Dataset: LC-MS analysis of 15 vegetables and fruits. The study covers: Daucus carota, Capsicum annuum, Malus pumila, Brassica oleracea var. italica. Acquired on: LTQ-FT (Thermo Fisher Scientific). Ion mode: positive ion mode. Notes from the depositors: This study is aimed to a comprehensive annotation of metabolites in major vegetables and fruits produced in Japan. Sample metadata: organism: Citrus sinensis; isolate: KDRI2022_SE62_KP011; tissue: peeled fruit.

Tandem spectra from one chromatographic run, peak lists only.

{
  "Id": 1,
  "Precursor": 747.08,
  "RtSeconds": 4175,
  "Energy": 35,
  "peaks": [[332.57, 16], [335.36, 35], [401.16, 16], [534.76, 31], [555.57, 17], [559.17, 41], [561.64, 19], [630.40, 15], [661.67, 27], [669.48, 21], [687.15, 47], [692.79, 19], [696.33, 33], [700.51, 18], [701.18, 20], [710.94, 29], [711.58, 23], [714.44, 100], [715.42, 59], [718.78, 17], [728.43, 34], [729.59, 20]]
}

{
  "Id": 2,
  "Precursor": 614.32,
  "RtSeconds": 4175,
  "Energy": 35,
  "peaks": [[177.11, 41], [282.49, 38], [314.29, 34], [327.30, 31], [378.85, 62], [433.67, 39], [441.59, 30], [466.54, 39], [468.19, 35], [498.07, 39], [512.34, 76], [516.38, 70], [524.01, 88], [526.21, 35], [554.15, 82], [567.57, 78], [568.23, 33], [569.96, 52], [571.33, 33], [573.66, 43], [578.18, 64], [596.10, 100]]
}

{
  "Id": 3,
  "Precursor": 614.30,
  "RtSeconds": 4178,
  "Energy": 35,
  "peaks": [[264.89, 50], [289.14, 31], [297.77, 54], [332.12, 92], [335.31, 36], [346.70, 35], [381.21, 41], [390.21, 48], [416.42, 75], [433.91, 35], [442.65, 70], [453.87, 49], [472.21, 36], [513.42, 31], [526.22, 33], [540.10, 91], [568.47, 40], [578.13, 33], [595.40, 64], [596.27, 51], [597.01, 59], [605.21, 100]]
}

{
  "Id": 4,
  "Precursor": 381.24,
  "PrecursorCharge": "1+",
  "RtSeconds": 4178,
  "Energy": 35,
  "peaks": [[293.20, 6], [308.47, 5], [335.13, 6], [362.74, 5], [363.39, 100]]
}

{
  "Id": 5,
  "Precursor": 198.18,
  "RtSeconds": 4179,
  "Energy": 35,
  "peaks": [[68.81, 43], [71.91, 17], [78.92, 17], [80.82, 41], [82.82, 87], [92.87, 41], [94.93, 37], [96.98, 100], [99.95, 32], [106.98, 66], [109.06, 14], [111.00, 30], [114.02, 30], [121.00, 32], [123.91, 12], [124.99, 29], [128.08, 36], [134.95, 14], [138.03, 14], [138.89, 13], [156.05, 13], [180.00, 47]]
}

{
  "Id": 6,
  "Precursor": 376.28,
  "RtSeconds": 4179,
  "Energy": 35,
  "peaks": [[124.89, 11], [234.27, 10], [267.45, 12], [274.80, 11], [278.31, 23], [284.42, 10], [288.37, 10], [293.16, 21], [300.10, 10], [302.15, 17], [308.44, 28], [313.09, 13], [327.09, 10], [335.26, 21], [341.27, 46], [347.03, 9], [352.88, 10], [354.83, 12], [358.27, 100], [359.23, 84], [362.38, 11], [366.97, 15]]
}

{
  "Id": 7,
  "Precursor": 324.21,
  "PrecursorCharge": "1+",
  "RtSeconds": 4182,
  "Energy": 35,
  "peaks": [[268.14, 100]]
}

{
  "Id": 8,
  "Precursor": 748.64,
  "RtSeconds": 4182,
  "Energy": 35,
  "peaks": [[264.02, 38], [278.19, 88], [435.05, 44], [456.91, 41], [497.91, 60], [504.34, 61], [546.37, 46], [558.23, 63], [637.16, 58], [644.32, 50], [646.65, 62], [670.07, 89], [674.22, 46], [677.40, 95], [690.45, 65], [692.54, 100], [699.68, 97], [704.56, 41], [712.79, 60], [717.73, 44], [730.31, 46], [731.10, 86]]
}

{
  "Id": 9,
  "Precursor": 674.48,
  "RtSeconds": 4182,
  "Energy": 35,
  "peaks": [[329.07, 24], [335.07, 25], [346.14, 22], [435.18, 21], [437.29, 26], [478.20, 26], [481.16, 42], [491.48, 23], [511.69, 100], [516.29, 32], [550.18, 43], [578.34, 42], [585.18, 26], [599.88, 21], [613.97, 50], [617.36, 24], [628.01, 26], [644.27, 50], [652.96, 28], [654.38, 26], [656.27, 88], [674.64, 30]]
}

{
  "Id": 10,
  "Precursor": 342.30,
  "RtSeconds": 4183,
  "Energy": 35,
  "peaks": [[280.32, 6], [298.26, 23], [306.32, 7], [324.24, 100], [325.20, 5]]
}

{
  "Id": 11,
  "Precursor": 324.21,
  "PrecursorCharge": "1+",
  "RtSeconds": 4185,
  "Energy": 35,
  "peaks": [[268.14, 100]]
}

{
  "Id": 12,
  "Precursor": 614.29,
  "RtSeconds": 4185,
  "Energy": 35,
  "peaks": [[252.24, 20], [307.41, 14], [313.39, 32], [333.33, 14], [360.36, 18], [378.81, 20], [397.67, 16], [443.21, 15], [455.17, 34], [524.40, 26], [526.52, 21], [547.90, 50], [554.25, 26], [567.28, 20], [568.61, 17], [570.53, 39], [573.14, 30], [586.40, 26], [591.02, 56], [596.26, 100], [597.65, 18], [605.41, 20]]
}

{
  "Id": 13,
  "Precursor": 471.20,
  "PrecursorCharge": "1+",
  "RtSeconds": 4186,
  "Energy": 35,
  "peaks": [[160.93, 11], [281.20, 5], [342.22, 9], [348.18, 5], [364.20, 6], [366.31, 9], [367.27, 10], [368.21, 43], [382.41, 4], [384.39, 11], [392.31, 17], [408.17, 10], [409.41, 6], [410.25, 28], [412.43, 5], [425.53, 36], [426.32, 100], [427.46, 14], [428.26, 38], [436.24, 9], [453.29, 7], [454.29, 26]]
}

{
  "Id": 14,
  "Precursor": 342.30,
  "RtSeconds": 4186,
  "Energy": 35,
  "peaks": [[248.27, 5], [280.32, 8], [298.24, 29], [306.33, 6], [324.27, 100], [325.10, 5]]
}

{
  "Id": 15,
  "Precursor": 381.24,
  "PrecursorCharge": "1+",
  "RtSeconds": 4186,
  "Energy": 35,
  "peaks": [[293.23, 5], [321.23, 4], [323.06, 8], [335.07, 6], [363.24, 100], [364.02, 5]]
}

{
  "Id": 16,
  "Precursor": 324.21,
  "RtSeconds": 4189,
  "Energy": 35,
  "peaks": [[212.11, 4], [268.17, 100]]
}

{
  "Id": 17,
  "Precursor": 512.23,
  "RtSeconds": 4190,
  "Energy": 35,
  "peaks": [[204.88, 15], [239.07, 18], [309.50, 20], [311.35, 17], [350.39, 24], [365.35, 28], [379.27, 43], [392.19, 29], [398.36, 17], [400.22, 34], [415.23, 22], [422.21, 37], [440.44, 15], [452.24, 62], [453.45, 37], [463.69, 15], [465.34, 16], [467.98, 21], [489.78, 25], [493.45, 57], [494.39, 100], [495.30, 83]]
}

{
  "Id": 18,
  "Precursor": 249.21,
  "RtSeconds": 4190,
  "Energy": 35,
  "peaks": [[100.82, 8], [114.88, 32], [116.93, 13], [173.03, 100], [174.92, 12], [176.99, 4], [189.10, 7], [193.04, 5], [203.13, 5], [221.02, 5], [231.08, 27]]
}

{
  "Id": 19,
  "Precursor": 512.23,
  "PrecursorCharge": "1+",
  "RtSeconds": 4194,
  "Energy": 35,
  "peaks": [[153.94, 14], [215.95, 41], [246.36, 14], [268.68, 37], [283.20, 16], [285.31, 16], [309.28, 23], [351.28, 19], [358.18, 13], [394.50, 14], [398.34, 27], [408.44, 13], [424.26, 18], [429.09, 16], [438.51, 39], [452.37, 52], [454.37, 16], [469.09, 19], [480.30, 19], [490.21, 20], [493.49, 24], [494.32, 100]]
}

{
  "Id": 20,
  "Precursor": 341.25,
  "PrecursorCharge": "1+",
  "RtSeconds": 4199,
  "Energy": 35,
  "peaks": [[325.26, 100]]
}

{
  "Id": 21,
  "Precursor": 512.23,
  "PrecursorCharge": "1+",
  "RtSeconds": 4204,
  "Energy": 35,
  "peaks": [[184.09, 14], [265.60, 13], [274.05, 12], [288.20, 11], [309.28, 15], [340.20, 10], [360.19, 12], [380.16, 12], [381.40, 11], [382.18, 14], [384.13, 11], [398.37, 31], [409.24, 15], [426.32, 15], [437.42, 15], [449.08, 10], [453.15, 21], [466.31, 13], [476.59, 26], [477.49, 13], [493.58, 37], [494.49, 100]]
}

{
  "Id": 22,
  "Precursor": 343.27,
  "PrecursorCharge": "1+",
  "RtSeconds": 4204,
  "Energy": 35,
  "peaks": [[307.32, 5], [325.24, 100]]
}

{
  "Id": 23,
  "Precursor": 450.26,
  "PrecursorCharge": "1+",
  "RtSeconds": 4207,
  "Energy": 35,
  "peaks": [[309.31, 100], [432.21, 4]]
}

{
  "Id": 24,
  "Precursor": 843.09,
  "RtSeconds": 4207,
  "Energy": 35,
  "peaks": [[417.93, 38], [472.16, 20], [513.45, 29], [521.50, 53], [550.61, 31], [551.35, 26], [568.42, 22], [594.44, 39], [610.13, 72], [622.96, 26], [647.42, 20], [653.94, 24], [656.10, 26], [671.54, 48], [721.17, 26], [729.50, 33], [747.08, 88], [747.89, 34], [758.58, 53], [778.12, 46], [794.96, 82], [824.80, 100]]
}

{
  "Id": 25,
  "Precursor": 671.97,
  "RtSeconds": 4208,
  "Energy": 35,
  "peaks": [[293.10, 27], [414.13, 50], [452.29, 31], [477.35, 29], [481.35, 58], [485.03, 28], [491.39, 46], [499.16, 46], [567.19, 33], [584.12, 50], [596.30, 45], [610.92, 31], [613.25, 37], [623.46, 43], [625.16, 31], [626.96, 25], [635.55, 42], [641.82, 49], [649.33, 63], [653.44, 100], [654.30, 40], [662.73, 52]]
}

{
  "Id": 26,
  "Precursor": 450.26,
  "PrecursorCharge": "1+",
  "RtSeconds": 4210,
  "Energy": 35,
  "peaks": [[309.27, 100], [432.24, 9]]
}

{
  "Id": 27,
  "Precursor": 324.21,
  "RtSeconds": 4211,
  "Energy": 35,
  "peaks": [[268.15, 100]]
}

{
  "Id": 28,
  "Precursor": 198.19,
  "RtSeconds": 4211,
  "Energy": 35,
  "peaks": [[66.92, 17], [68.93, 35], [71.84, 22], [78.86, 17], [80.88, 37], [82.92, 79], [85.97, 14], [92.93, 35], [94.95, 54], [96.93, 100], [99.98, 26], [106.88, 61], [109.01, 16], [110.95, 36], [113.95, 32], [120.89, 45], [125.04, 16], [128.03, 23], [135.07, 15], [163.08, 18], [170.03, 14], [180.00, 51]]
}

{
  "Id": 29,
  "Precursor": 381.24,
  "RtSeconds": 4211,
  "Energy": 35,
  "peaks": [[269.20, 4], [293.12, 4], [308.35, 8], [321.04, 5], [323.20, 6], [363.23, 100]]
}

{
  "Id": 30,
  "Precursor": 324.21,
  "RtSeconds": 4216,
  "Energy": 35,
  "peaks": [[268.15, 100]]
}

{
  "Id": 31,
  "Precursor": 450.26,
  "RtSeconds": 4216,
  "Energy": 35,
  "peaks": [[309.34, 100], [432.17, 11]]
}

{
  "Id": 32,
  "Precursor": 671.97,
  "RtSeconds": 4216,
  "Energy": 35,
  "peaks": [[196.99, 28], [245.13, 24], [279.19, 27], [311.15, 27], [375.13, 47], [413.03, 25], [414.06, 76], [436.16, 100], [484.09, 25], [516.58, 25], [541.19, 46], [551.10, 34], [555.21, 28], [567.15, 33], [583.63, 52], [592.51, 24], [627.14, 40], [635.44, 24], [649.06, 63], [653.55, 85], [654.33, 60], [655.15, 25]]
}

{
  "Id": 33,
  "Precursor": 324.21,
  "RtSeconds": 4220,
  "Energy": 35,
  "peaks": [[268.11, 100]]
}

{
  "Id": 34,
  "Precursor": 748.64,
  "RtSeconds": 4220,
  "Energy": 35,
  "peaks": [[297.21, 25], [367.22, 16], [419.29, 37], [422.12, 26], [426.33, 25], [463.14, 41], [495.28, 43], [529.15, 57], [542.37, 16], [546.77, 53], [601.89, 90], [606.80, 39], [644.61, 16], [668.49, 24], [677.04, 18], [688.17, 100], [690.56, 45], [705.65, 51], [712.22, 42], [725.97, 28], [729.82, 30], [730.54, 56]]
}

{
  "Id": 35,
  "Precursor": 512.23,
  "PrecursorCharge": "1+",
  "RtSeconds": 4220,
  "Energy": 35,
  "peaks": [[197.16, 14], [209.05, 17], [237.15, 15], [241.18, 36], [251.26, 15], [265.02, 14], [277.19, 62], [279.04, 18], [291.03, 20], [295.18, 41], [309.32, 23], [325.18, 28], [353.29, 15], [381.33, 13], [390.81, 20], [393.38, 14], [441.28, 20], [467.33, 18], [485.10, 30], [494.38, 44], [495.46, 100], [504.09, 17]]
}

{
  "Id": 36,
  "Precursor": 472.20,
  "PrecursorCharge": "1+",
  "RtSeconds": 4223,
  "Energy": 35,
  "peaks": [[160.89, 15], [161.95, 5], [340.31, 7], [366.44, 8], [367.23, 19], [368.27, 30], [382.32, 5], [383.23, 8], [384.33, 18], [391.21, 5], [392.21, 8], [409.19, 12], [410.22, 26], [412.25, 4], [425.26, 42], [426.21, 100], [427.22, 22], [428.24, 46], [435.24, 4], [436.28, 9], [453.25, 9], [454.25, 18]]
}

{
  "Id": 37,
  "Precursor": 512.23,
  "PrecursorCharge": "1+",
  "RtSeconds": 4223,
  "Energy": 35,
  "peaks": [[210.92, 35], [234.36, 73], [239.25, 38], [241.27, 35], [273.20, 47], [304.99, 74], [313.39, 37], [326.26, 51], [392.47, 68], [398.26, 37], [409.39, 63], [431.16, 53], [438.19, 41], [441.31, 47], [451.48, 51], [452.52, 52], [453.49, 74], [469.40, 64], [476.15, 39], [493.59, 77], [494.43, 100], [495.11, 82]]
}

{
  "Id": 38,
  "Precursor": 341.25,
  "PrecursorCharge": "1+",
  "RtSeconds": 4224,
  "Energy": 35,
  "peaks": [[325.22, 100]]
}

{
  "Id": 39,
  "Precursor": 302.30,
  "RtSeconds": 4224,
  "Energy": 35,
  "peaks": [[176.99, 5], [266.34, 4], [284.31, 100]]
}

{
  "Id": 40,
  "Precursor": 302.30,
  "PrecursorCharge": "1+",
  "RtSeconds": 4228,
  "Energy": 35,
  "peaks": [[266.32, 5], [284.29, 100]]
}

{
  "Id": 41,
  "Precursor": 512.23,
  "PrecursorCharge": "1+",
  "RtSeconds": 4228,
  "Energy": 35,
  "peaks": [[251.35, 24], [256.26, 18], [276.66, 32], [283.41, 23], [295.18, 20], [305.71, 14], [355.33, 29], [371.20, 21], [381.49, 18], [393.14, 18], [408.40, 16], [409.35, 38], [410.54, 22], [452.49, 21], [466.20, 32], [475.75, 33], [491.18, 40], [493.48, 100], [494.39, 90], [495.25, 23], [496.30, 28], [503.30, 50]]
}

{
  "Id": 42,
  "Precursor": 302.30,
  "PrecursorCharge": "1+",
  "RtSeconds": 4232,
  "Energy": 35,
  "peaks": [[266.34, 5], [284.30, 100]]
}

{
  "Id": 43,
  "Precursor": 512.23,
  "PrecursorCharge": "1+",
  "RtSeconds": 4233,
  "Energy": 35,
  "peaks": [[221.02, 18], [224.87, 16], [251.41, 19], [262.74, 12], [283.77, 18], [310.12, 20], [322.37, 14], [323.52, 20], [331.25, 21], [349.12, 21], [353.13, 17], [379.09, 15], [390.63, 12], [411.17, 21], [429.14, 14], [454.38, 24], [494.01, 52], [494.86, 100], [495.55, 19], [502.57, 31], [503.34, 39], [508.27, 16]]
}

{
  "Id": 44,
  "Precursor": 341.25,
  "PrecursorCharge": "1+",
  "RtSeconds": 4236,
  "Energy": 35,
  "peaks": [[307.18, 4], [325.23, 100]]
}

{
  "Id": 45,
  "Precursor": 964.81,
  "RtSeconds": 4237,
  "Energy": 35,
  "peaks": [[299.38, 92], [366.23, 23], [475.07, 80], [661.52, 42], [789.11, 45], [878.83, 100], [909.16, 8], [911.88, 29], [919.86, 22], [946.47, 92], [947.08, 39]]
}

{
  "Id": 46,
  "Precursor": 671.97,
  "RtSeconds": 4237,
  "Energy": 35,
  "peaks": [[202.21, 32], [323.43, 29], [335.28, 51], [367.31, 25], [405.44, 25], [481.46, 31], [491.31, 27], [498.29, 53], [536.62, 27], [541.10, 32], [553.34, 29], [567.52, 27], [573.96, 22], [585.50, 26], [595.40, 21], [597.28, 31], [599.36, 27], [625.14, 34], [627.53, 28], [635.60, 40], [653.67, 100], [654.58, 58]]
}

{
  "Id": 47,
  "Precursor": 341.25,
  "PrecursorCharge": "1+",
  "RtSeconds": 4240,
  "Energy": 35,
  "peaks": [[325.20, 100]]
}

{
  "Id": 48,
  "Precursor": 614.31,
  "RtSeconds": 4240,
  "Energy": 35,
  "peaks": [[205.28, 9], [211.97, 7], [281.18, 10], [290.24, 10], [327.25, 8], [398.39, 7], [409.40, 7], [426.35, 8], [478.81, 8], [479.98, 7], [482.57, 15], [499.59, 13], [511.37, 9], [524.14, 16], [538.47, 7], [556.56, 8], [561.37, 8], [568.42, 34], [570.30, 13], [578.32, 9], [596.12, 100], [597.17, 22]]
}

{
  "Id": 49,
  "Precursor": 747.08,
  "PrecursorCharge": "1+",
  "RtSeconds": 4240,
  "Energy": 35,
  "peaks": [[254.11, 23], [314.24, 29], [356.23, 27], [368.38, 42], [382.34, 25], [383.88, 29], [413.74, 24], [416.27, 30], [422.47, 55], [547.37, 30], [600.42, 32], [625.50, 40], [659.48, 57], [667.40, 28], [668.40, 74], [670.39, 25], [686.64, 57], [710.44, 31], [714.54, 100], [715.85, 46], [728.32, 66], [729.42, 57]]
}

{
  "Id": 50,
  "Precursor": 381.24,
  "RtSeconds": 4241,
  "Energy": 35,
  "peaks": [[308.24, 6], [335.38, 6], [363.32, 100]]
}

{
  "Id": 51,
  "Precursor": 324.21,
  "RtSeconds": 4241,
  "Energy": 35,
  "peaks": [[212.07, 4], [268.17, 100]]
}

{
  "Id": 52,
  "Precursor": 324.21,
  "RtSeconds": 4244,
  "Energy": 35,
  "peaks": [[268.10, 100]]
}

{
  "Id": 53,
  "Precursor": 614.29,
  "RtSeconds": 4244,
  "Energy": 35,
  "peaks": [[265.44, 19], [281.56, 24], [309.75, 39], [341.34, 20], [407.20, 41], [442.33, 25], [451.30, 30], [523.69, 24], [535.25, 18], [541.45, 23], [553.79, 32], [568.21, 21], [574.67, 14], [578.25, 16], [581.87, 34], [584.86, 14], [586.42, 27], [589.19, 24], [590.95, 15], [592.86, 17], [595.45, 38], [596.30, 100]]
}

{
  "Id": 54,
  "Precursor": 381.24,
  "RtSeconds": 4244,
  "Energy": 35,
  "peaks": [[363.35, 100], [364.23, 5]]
}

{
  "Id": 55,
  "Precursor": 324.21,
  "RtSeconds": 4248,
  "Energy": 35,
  "peaks": [[268.15, 100]]
}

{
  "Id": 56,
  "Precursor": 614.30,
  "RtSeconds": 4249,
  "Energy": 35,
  "peaks": [[249.44, 21], [265.26, 21], [286.02, 24], [303.34, 28], [349.55, 31], [383.09, 43], [386.19, 23], [434.15, 22], [456.29, 25], [465.31, 34], [466.49, 27], [481.36, 41], [553.75, 25], [555.98, 23], [567.28, 26], [568.65, 28], [582.56, 24], [595.71, 52], [596.45, 100], [597.51, 29], [605.10, 44], [614.11, 22]]
}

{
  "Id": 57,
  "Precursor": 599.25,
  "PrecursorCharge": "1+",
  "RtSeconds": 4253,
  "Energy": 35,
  "peaks": [[386.34, 31], [404.35, 10], [464.33, 4], [581.34, 100], [582.24, 6]]
}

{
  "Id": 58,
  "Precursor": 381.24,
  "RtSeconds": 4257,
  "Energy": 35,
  "peaks": [[363.23, 100]]
}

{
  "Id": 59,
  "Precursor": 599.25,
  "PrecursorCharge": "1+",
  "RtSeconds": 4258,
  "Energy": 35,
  "peaks": [[386.20, 34], [404.42, 6], [539.14, 4], [571.28, 4], [581.29, 100], [582.41, 6], [584.35, 5]]
}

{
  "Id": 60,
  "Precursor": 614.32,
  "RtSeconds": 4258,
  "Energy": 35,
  "peaks": [[296.45, 47], [309.30, 31], [310.94, 28], [327.16, 30], [370.43, 26], [374.56, 27], [400.26, 38], [417.21, 27], [433.00, 28], [493.46, 31], [500.09, 28], [512.87, 43], [527.31, 30], [540.12, 34], [554.23, 41], [568.45, 36], [572.25, 32], [595.61, 64], [596.48, 100], [597.42, 99], [604.79, 34], [605.60, 56]]
}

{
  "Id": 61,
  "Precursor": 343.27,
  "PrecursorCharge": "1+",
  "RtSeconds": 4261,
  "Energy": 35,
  "peaks": [[325.26, 100]]
}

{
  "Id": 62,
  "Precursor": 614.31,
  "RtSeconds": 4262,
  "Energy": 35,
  "peaks": [[263.18, 16], [283.45, 23], [312.08, 30], [322.86, 27], [340.19, 26], [410.18, 45], [424.38, 20], [430.38, 45], [441.05, 35], [477.04, 19], [483.48, 30], [500.63, 20], [516.24, 26], [518.08, 32], [533.34, 24], [546.88, 35], [556.30, 18], [571.07, 17], [578.19, 26], [583.22, 21], [596.14, 100], [597.61, 78]]
}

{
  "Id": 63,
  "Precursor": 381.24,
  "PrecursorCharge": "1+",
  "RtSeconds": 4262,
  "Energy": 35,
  "peaks": [[323.21, 4], [363.26, 100]]
}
